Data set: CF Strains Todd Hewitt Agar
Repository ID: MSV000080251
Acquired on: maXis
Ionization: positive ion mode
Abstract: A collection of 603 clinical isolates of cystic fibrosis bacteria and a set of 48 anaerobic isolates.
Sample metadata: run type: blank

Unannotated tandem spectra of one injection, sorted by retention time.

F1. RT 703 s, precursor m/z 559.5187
90.9761:10 150.9350:7 158.9668:14 163.0074:10 199.1478:9 226.9567:8 298.8881:8 308.9728:8 445.2278:7 457.2882:8 458.2792:9 484.8163:8 515.3199:7 559.5197:100

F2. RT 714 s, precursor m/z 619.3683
148.9338:22 162.0516:28 209.9244:21 216.9290:19 218.9212:22 226.9482:20 249.0374:20 310.3083:19 350.0128:24 467.2972:19 573.3558:35 597.4304:21 616.5733:24 619.3641:100

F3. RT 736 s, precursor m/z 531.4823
59.9370:15 66.9261:16 146.9407:13 158.9642:32 172.0313:13 202.8552:13 284.8202:13 289.1713:16 326.9620:14 330.1112:14 403.2641:13 503.2860:14 529.3726:13 531.4832:100

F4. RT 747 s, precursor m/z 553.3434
90.9813:16 133.0835:15 194.9026:14 206.1048:14 226.9502:18 271.3168:14 286.9788:15 352.8967:19 536.5168:14 543.0706:15 550.6235:100 551.2686:14 551.6335:27 553.3405:23

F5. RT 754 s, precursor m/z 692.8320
87.0428:37 158.9631:40 216.9270:23 218.9187:40 226.9494:100 254.9787:18 309.2821:17 322.9705:17 352.9007:30 353.9014:25 488.0316:17 625.1719:17 689.4350:27 689.5085:18

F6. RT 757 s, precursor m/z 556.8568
135.0028:66 148.9357:47 158.9808:66 165.0100:46 175.0299:54 200.9544:42 216.9213:97 226.9511:100 266.9855:41 284.8138:74 352.8063:42 373.1540:45 488.2553:45 540.5574:52

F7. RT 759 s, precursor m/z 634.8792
89.0557:14 148.9045:14 158.9643:21 175.0397:13 184.8886:14 222.9903:16 226.9510:100 294.9444:16 309.3842:17 337.1786:14 362.9268:20 430.9111:19 453.0370:14 459.2996:14

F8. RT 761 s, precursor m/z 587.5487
148.9265:15 158.9663:12 199.1276:13 200.9523:15 213.0088:15 216.9238:27 218.9245:23 284.0370:12 313.1758:12 403.2740:13 459.3276:14 519.3763:12 545.3536:12 587.5516:100

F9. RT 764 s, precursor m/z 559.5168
57.9563:12 158.9629:21 162.0460:14 216.9251:33 226.9508:78 235.1571:12 275.0964:12 299.9677:12 352.8997:16 370.0172:14 424.9230:13 517.4893:12 536.3575:14 559.5172:100

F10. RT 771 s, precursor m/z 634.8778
90.9739:13 148.9385:11 158.9658:16 160.0322:12 162.0135:11 188.0293:11 197.0766:11 226.9521:100 298.0251:17 299.0349:14 355.1937:13 435.1209:11 453.0837:13 631.4107:16

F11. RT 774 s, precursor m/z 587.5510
200.9555:14 216.9205:97 217.9321:11 218.9190:17 226.9532:33 298.9669:11 320.0030:11 343.2294:12 382.8726:11 420.8824:12 460.3367:15 585.4590:16 585.8846:11 587.5469:100

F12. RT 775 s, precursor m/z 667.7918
90.9799:11 117.0931:15 135.0084:11 216.9257:21 217.0058:11 226.9524:100 229.1364:13 249.1573:11 302.2073:10 362.9266:50 446.9874:10 463.1909:10 465.9159:11 664.9366:10

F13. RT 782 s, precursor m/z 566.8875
90.9765:20 137.1385:11 158.9636:47 162.0519:11 200.9488:10 226.9515:100 230.0354:10 282.2779:11 284.3008:9 304.9794:10 309.3169:11 316.1862:9 327.3435:12 444.9021:10

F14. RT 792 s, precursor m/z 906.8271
200.9494:12 226.9522:100 241.1820:12 242.2807:28 270.0092:12 294.3132:14 362.9272:67 394.8867:12 430.9175:42 431.9230:18 498.8963:29 498.9627:21 566.8859:12 634.8796:31
